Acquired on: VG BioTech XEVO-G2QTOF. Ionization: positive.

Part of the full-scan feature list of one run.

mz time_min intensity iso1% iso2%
517.245 7.15 1.8e2 - -
583.219 7.16 1.6e2 - -
169.974 7.16 1.3e2 - -
171.102 7.17 7.3e2 - -
507.309 7.17 2.3e2 - -
151.073 7.17 1.7e2 - -
125.097 7.17 1.5e2 - -
149.931 7.17 1.4e2 - -
997.505 7.17 1.3e2 - -
509.231 7.19 4.3e2 - -
190.955 7.19 1.4e2 - -
295.206 7.22 5.2e2 - -
515.326 7.22 4.9e2 - -
263.140 7.22 1.4e2 - -
465.221 7.22 1.3e2 - -
281.154 7.23 4.0e2 - -
500.295 7.23 3.1e2 - -
417.237 7.23 2.0e2 - -
248.617 7.23 1.4e2 - -
512.297 7.25 2.0e2 - -
500.300 7.25 1.6e2 - -
143.040 7.25 1.5e2 - -
419.247 7.26 3.3e2 - -
139.983 7.26 1.7e2 - -
490.311 7.27 2.6e2 - -
147.932 7.27 1.8e2 - -
186.956 7.27 1.8e2 - -
501.300 7.27 1.6e2 - -
269.187 7.29 3.5e2 - -
511.246 7.29 1.2e2 - -
158.960 7.30 4.6e2 - -
405.275 7.31 2.1e2 - -
297.225 7.31 2.1e2 - -
90.505 7.31 3.1e2 - -
455.281 7.32 3.2e2 - -
147.928 7.32 2.7e2 - -
110.020 7.32 1.8e2 - -
186.980 7.32 1.7e2 - -
433.231 7.32 5.8e2 - -
171.144 7.32 2.0e2 - -
